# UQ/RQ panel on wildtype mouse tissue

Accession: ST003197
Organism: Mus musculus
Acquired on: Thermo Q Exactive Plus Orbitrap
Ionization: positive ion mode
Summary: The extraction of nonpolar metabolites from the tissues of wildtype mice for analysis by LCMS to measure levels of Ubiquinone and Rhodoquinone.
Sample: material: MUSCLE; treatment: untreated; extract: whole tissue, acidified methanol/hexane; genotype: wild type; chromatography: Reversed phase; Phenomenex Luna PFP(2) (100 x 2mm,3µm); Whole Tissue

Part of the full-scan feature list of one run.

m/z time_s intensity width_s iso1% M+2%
615.575 323 6.1e5 13 45 9
612.610 323 4.6e5 259 45 -
614.625 323 4.1e5 225 - -
909.697 323 3.9e5 198 - -
911.712 323 3.7e5 229 - -
937.728 323 2.5e5 196 - -
935.712 323 2.3e5 194 - -
885.696 323 2.2e5 196 - -
913.723 323 1.9e5 196 - -
933.696 323 1.9e5 228 - -
881.657 323 1.6e5 157 - -
628.376 323 1.5e5 5 43 10
631.557 323 1.1e5 12 36 -
863.620 323 6.9e4 10 - -
949.685 323 6.7e4 26 - -
932.679 323 6.3e4 134 - -
929.681 323 6.3e4 7 - -
799.572 323 5.9e4 12 - -
619.437 323 5.7e4 100 - -
879.602 323 5.7e4 15 - -
903.651 323 5.7e4 23 - -
638.661 324 1.0e5 14 49 14
888.782 324 5.2e4 10 - -
650.647 327 4.9e4 7 38 -
699.602 328 1.0e5 5 49 -
721.594 328 6.2e4 6 - -
632.640 329 1.5e5 91 - -
925.714 329 8.2e4 5 - -
965.698 329 7.4e4 6 61 70
926.704 329 6.2e4 24 - -
944.759 329 6.0e4 4 - -
605.407 329 5.7e4 94 - -
923.748 332 1.8e5 89 - -
686.392 332 1.2e5 9 - -
929.686 332 8.3e4 57 - -
817.448 332 7.3e4 9 33 -
953.721 332 6.7e4 54 - -
949.687 332 6.5e4 9 - -
843.724 332 5.6e4 9 - -
787.587 332 5.3e4 157 - -
814.649 332 5.2e4 27 - -
952.697 332 4.9e4 13 - -
855.650 333 4.9e4 9 - -
795.638 333 6.9e4 6 - -
796.657 333 5.9e4 7 - -
899.720 335 7.6e4 23 - -
686.391 337 8.8e4 6 - -
709.504 344 6.5e4 74 - -
889.674 344 1.0e5 204 - -
686.406 346 1.0e5 76 - -
855.639 346 6.0e4 35 - -
903.651 346 5.0e4 9 - -
967.712 349 9.9e4 6 68 -
946.792 349 6.3e4 4 - -
920.749 350 1.6e5 4 - -
941.707 350 1.5e5 10 71 -
925.717 350 1.3e5 12 63 -
915.705 350 1.3e5 164 - -
916.676 350 7.4e4 21 - -
773.430 351 8.2e4 4 - -
817.446 351 5.4e4 4 - -
901.727 355 1.2e5 7 75 37
844.745 355 5.7e4 10 42 -
849.703 355 5.2e4 8 67 -
917.705 356 2.9e5 14 62 -
891.692 356 2.9e5 17 57 -
865.680 356 1.6e5 16 60 -
839.664 356 7.6e4 14 - -
840.680 356 6.4e4 12 - -
872.759 356 6.2e4 81 35 -
875.712 357 9.0e4 9 64 -
758.224 359 6.5e5 7 75 62
779.153 359 9.1e4 7 - -
780.153 359 7.7e4 6 78 41
858.666 362 5.8e4 85 - -
757.471 362 5.7e4 7 - -
923.751 363 1.5e5 14 - -
773.431 367 7.8e4 7 - -
641.591 368 6.9e4 30 26 -
640.588 372 1.6e5 29 - -
668.621 374 2.3e5 38 43 -
943.717 375 2.0e5 7 64 -
610.588 375 1.7e5 61 41 -
969.732 375 1.1e5 7 65 45
628.606 375 7.6e4 122 - -
665.462 375 7.6e4 115 - -
953.739 375 7.0e4 8 56 58
855.631 375 6.4e4 19 - -
879.605 375 5.4e4 8 - -
927.727 375 1.1e5 16 66 -
757.472 375 6.2e4 8 48 -
922.755 376 1.6e5 123 - -
773.445 376 9.5e4 20 - -
906.656 376 7.0e4 100 - -
901.710 376 5.6e4 12 75 -
757.449 378 7.1e4 8 - -
799.571 379 5.4e4 38 54 -
900.784 379 5.0e4 12 - -
925.711 379 8.9e4 44 - -
601.529 379 8.6e4 4 - -
863.633 379 7.2e4 10 - -
649.444 379 6.2e4 55 - -
677.463 379 5.3e4 4 - -
919.722 380 4.8e5 15 61 -
601.517 380 8.2e4 16 39 -
903.751 381 2.3e5 7 65 -
899.805 381 1.1e5 7 - -
773.430 381 7.6e4 6 - -
898.783 381 1.9e5 10 - -
893.710 382 6.0e5 18 59 -
867.700 382 3.4e5 29 61 -
877.733 383 2.7e5 8 64 22
872.774 383 2.0e5 9 57 -
851.722 383 1.4e5 7 68 26
846.761 383 8.4e4 9 53 -
841.687 384 1.2e5 17 59 -
825.712 385 5.2e4 5 60 -
923.767 388 1.5e5 11 58 -
757.471 388 6.2e4 27 - -
773.445 388 8.1e4 10 - -
927.704 388 7.6e4 70 - -
863.630 388 7.3e4 29 - -
949.682 388 5.6e4 13 - -
947.714 388 5.4e4 14 - -
813.613 388 5.1e4 23 - -
946.730 392 5.9e4 30 - -
839.672 395 5.7e4 17 - -
926.689 395 5.4e4 12 - -
638.609 397 1.6e5 33 - -
855.649 397 6.0e4 19 - -
906.657 397 5.9e4 12 - -
905.651 399 1.1e5 22 - -
773.429 399 8.4e4 61 - -
639.612 399 7.4e4 33 - -
696.652 402 2.1e5 27 53 15
880.622 403 6.3e4 25 - -
879.642 405 1.1e5 4 - -
799.566 405 5.4e4 30 - -
616.625 405 5.2e4 59 - -
666.642 408 1.2e5 28 - -
879.618 408 7.6e4 2 - -
921.739 409 5.2e5 12 63 -
923.757 409 2.1e5 14 - -
905.776 410 2.7e5 6 65 -
900.815 410 1.7e5 7 53 19
601.528 410 8.2e4 10 - -
947.741 410 7.3e4 10 - -
881.663 410 9.9e4 6 - -
899.732 412 6.6e4 22 - -
667.645 412 5.8e4 26 - -
839.667 412 5.1e4 39 - -
895.723 412 7.7e5 13 57 -
879.758 412 3.5e5 7 64 -
874.792 412 1.9e5 7 59 -
926.705 413 5.7e4 15 - -
872.750 413 4.9e4 38 - -
869.711 414 3.4e5 18 55 -
848.777 414 8.5e4 10 56 23
863.628 414 6.2e4 22 - -
949.689 414 5.9e4 30 60 -
853.171 414 5.5e4 9 81 88
832.242 415 4.3e5 9 81 74
853.737 415 1.9e5 9 60 19
843.706 417 7.6e4 12 57 -
925.714 418 8.3e4 22 - -
905.639 418 7.9e4 9 - -
799.571 418 5.4e4 43 - -
929.682 424 5.7e4 49 56 -
879.601 424 5.3e4 5 - -
881.655 425 1.2e5 22 - -
855.648 425 6.1e4 10 - -
949.687 425 5.5e4 6 - -
924.749 429 6.1e4 6 - -
701.406 430 6.6e4 22 34 -
879.605 435 5.3e4 6 - -
863.626 435 5.4e4 6 - -
855.636 435 5.2e4 9 - -
855.648 437 5.6e4 12 - -
926.730 443 5.0e4 12 - -
902.838 444 8.0e4 9 - -
701.411 444 5.0e4 7 - -
907.772 444 1.1e5 7 61 -
923.758 445 3.7e5 14 61 35
907.680 445 1.5e5 10 - -
881.655 445 7.4e4 5 - -
686.407 445 6.3e4 4 - -
863.629 445 6.0e4 18 - -
879.608 445 5.2e4 5 - -
897.740 447 3.6e5 17 64 28
876.812 447 8.7e4 12 - -
686.393 447 5.2e4 3 - -
881.781 448 1.6e5 5 63 -
855.766 452 8.7e4 6 - -
871.725 452 1.7e5 14 - -
941.733 452 7.4e4 126 - -
949.697 452 5.4e4 7 - -
839.667 452 5.1e4 14 - -
873.739 452 4.9e4 7 - -
850.802 453 4.9e4 9 - -
872.733 454 9.7e4 15 - -
925.718 454 8.1e4 12 - -
928.713 454 4.9e4 38 - -
701.402 454 4.9e4 6 - -
686.409 462 5.8e4 22 - -
929.684 466 5.5e4 34 52 -
855.636 466 5.1e4 7 - -
799.571 466 4.9e4 30 - -
701.401 467 5.8e4 15 - -
899.730 467 5.5e4 7 - -
925.703 468 7.7e4 10 63 -
926.697 468 5.2e4 13 - -
855.642 473 5.5e4 15 60 -
839.669 473 5.0e4 24 - -
899.740 475 5.1e4 6 - -
953.720 477 5.5e4 27 51 -
879.609 477 5.3e4 10 - -
701.413 479 5.2e4 13 - -
615.591 483 6.4e4 2 - -
899.733 483 5.2e4 1 - -
925.718 484 7.4e4 15 - -
686.407 484 5.1e4 8 - -
839.661 485 4.9e4 6 - -
909.264 485 6.7e4 13 - -
906.261 487 1.4e5 12 85 87
929.679 488 5.2e4 3 - -
925.750 490 9.8e4 3 - -
899.728 490 6.7e4 3 - -
941.733 490 6.6e4 7 55 -
929.676 490 6.3e4 2 - -
858.669 490 6.2e4 27 - -
686.393 490 5.8e4 3 - -
839.660 490 5.6e4 2 - -
799.568 490 5.2e4 6 - -
701.401 490 5.1e4 6 - -
813.615 490 4.9e4 5 - -
925.760 492 8.9e4 5 59 -
899.731 492 5.5e4 2 - -
924.749 494 7.2e4 1 - -
941.735 494 7.0e4 3 - -
899.730 494 6.2e4 1 - -
916.699 494 5.3e4 2 - -
855.641 494 5.2e4 2 - -
701.400 495 5.5e4 5 - -
899.752 496 6.2e4 3 - -
923.766 496 1.5e5 3 - -
863.630 497 8.0e4 17 45 -
839.668 497 7.1e4 19 - -
949.685 497 6.2e4 17 - -
835.572 497 5.5e4 34 51 -
926.740 497 5.8e4 3 - -
905.653 498 1.1e5 36 61 -
929.683 498 6.8e4 19 - -
907.677 498 2.4e5 27 59 -
615.624 498 1.3e5 8 30 -
882.663 498 9.5e4 36 - -
951.691 498 8.1e4 8 52 -
941.734 498 8.0e4 13 - -
857.664 498 8.0e4 27 - -
801.604 498 6.8e4 27 - -
799.572 498 6.2e4 4 - -
928.713 498 5.4e4 25 - -
773.562 498 5.2e4 52 - -
791.546 498 5.1e4 18 45 -
916.693 498 5.1e4 24 - -
855.644 498 5.7e4 4 77 -
701.402 498 5.6e4 8 - -
924.770 500 8.6e4 14 - -
686.408 500 6.7e4 5 - -
953.719 500 5.7e4 19 - -
945.730 500 5.0e4 44 - -
947.735 500 5.0e4 1 - -
899.753 500 8.5e4 5 49 -
799.570 500 5.8e4 6 - -
926.714 500 5.1e4 3 - -
855.643 503 5.0e4 5 - -
899.748 504 6.0e4 8 - -
923.765 508 1.4e5 8 - -
941.734 508 7.3e4 34 - -
855.640 508 6.0e4 4 - -
926.701 508 5.4e4 2 - -
925.718 509 7.3e4 7 - -
924.753 509 7.0e4 1 - -
615.590 509 6.1e4 1 - -
925.718 510 6.1e4 2 - -
621.441 512 5.7e4 6 - -
686.409 512 5.1e4 6 - -
929.687 513 5.8e4 5 - -
899.726 514 6.2e4 2 - -
799.569 514 5.3e4 3 - -
701.400 514 5.3e4 10 - -
929.688 514 5.3e4 5 - -
928.712 514 5.0e4 12 - -
923.765 516 1.6e5 10 57 -
881.657 516 1.4e5 70 - -
927.707 516 7.9e4 28 - -
841.693 516 7.4e4 77 - -
863.631 516 7.1e4 41 - -
686.398 516 6.8e4 1 - -
949.688 516 6.2e4 9 50 -
926.704 516 6.1e4 3 - -
839.666 516 5.9e4 6 83 -
799.571 516 5.8e4 30 - -
855.645 516 5.8e4 8 72 -
945.731 516 5.3e4 8 75 100
872.754 516 5.3e4 6 35 -
673.488 516 4.9e4 10 - -
903.650 516 4.9e4 6 - -
686.409 516 5.6e4 8 - -
879.609 519 5.5e4 3 - -
615.591 519 7.5e4 8 - -
899.737 519 5.6e4 6 - -
929.682 520 5.4e4 11 - -
949.679 522 5.5e4 1 60 -
924.769 525 7.4e4 3 - -
879.642 525 5.4e4 2 - -
923.765 526 1.4e5 3 - -
925.702 526 7.1e4 2 - -
879.613 527 5.8e4 1 - -
855.653 527 5.1e4 2 - -
926.700 527 5.0e4 3 - -
949.684 527 4.9e4 4 65 -
686.410 527 5.0e4 3 - -
925.717 530 8.7e4 16 - -
924.770 530 8.4e4 17 - -
855.644 530 6.7e4 20 - -
773.427 530 6.0e4 18 - -
686.408 530 5.0e4 2 - -
701.402 531 4.9e4 8 - -
899.730 531 5.1e4 3 - -
953.720 532 5.4e4 14 51 -
686.393 532 5.3e4 1 37 -
615.591 532 6.7e4 1 - -
899.726 534 5.1e4 1 - -
925.700 534 6.4e4 1 - -
839.669 539 5.1e4 24 - -
686.409 539 5.0e4 4 - -
615.590 539 7.1e4 10 - -
941.726 541 5.6e4 3 - -
923.747 541 1.2e5 2 - -
701.400 541 5.0e4 5 - -
686.408 544 5.7e4 15 - -
926.705 544 5.2e4 12 - -
951.691 544 5.8e4 4 66 -
835.572 544 5.1e4 54 - -
855.640 544 4.9e4 4 - -
863.643 544 5.5e4 1 - -
701.400 544 4.9e4 9 - -
899.743 544 5.2e4 2 - -
615.590 547 7.6e4 4 - -
855.640 547 5.2e4 4 - -
927.709 548 6.6e4 3 - -
923.765 550 1.9e5 31 50 -
925.717 550 8.9e4 7 - -
941.734 550 8.1e4 22 - -
929.683 550 7.1e4 33 50 -
951.692 550 6.8e4 21 - -
899.731 550 6.8e4 5 - -
858.669 550 6.2e4 25 - -
949.685 550 6.0e4 19 - -
855.650 550 5.8e4 1 - -
799.580 550 5.6e4 1 - -
813.611 550 5.5e4 11 - -
872.753 550 5.3e4 21 - -
840.679 550 5.0e4 9 - -
842.697 550 5.0e4 47 - -
863.632 550 6.9e4 29 55 -
906.655 550 6.0e4 7 - -
924.769 554 8.3e4 6 - -
855.641 554 5.2e4 9 - -
799.570 558 5.5e4 19 - -
925.717 558 7.3e4 14 - -
686.411 558 4.9e4 7 - -
899.737 559 6.7e4 5 - -
949.688 559 4.9e4 1 - -
899.734 561 5.1e4 1 - -
839.665 566 4.9e4 10 - -
899.731 568 4.9e4 2 - -
839.669 569 5.5e4 10 - -
855.643 569 4.9e4 6 - -
925.714 571 7.5e4 3 - -
899.744 572 5.2e4 3 - -
899.725 572 5.4e4 2 - -
923.765 573 1.7e5 22 49 -
925.717 573 8.8e4 7 - -
927.706 573 7.2e4 6 66 -
941.734 573 6.7e4 16 57 93
951.693 573 6.5e4 14 - -
855.638 573 5.8e4 5 58 -
906.656 573 5.7e4 16 - -
953.721 573 5.2e4 37 - -
701.400 573 5.0e4 5 - -
926.704 573 4.9e4 3 - -
813.610 573 4.9e4 9 - -
615.590 573 8.6e4 33 - -
949.687 574 4.9e4 4 - -
855.641 578 5.2e4 4 - -
799.571 578 5.1e4 15 - -
899.731 578 4.9e4 3 - -
924.766 581 6.7e4 2 - -
925.717 581 6.1e4 1 - -
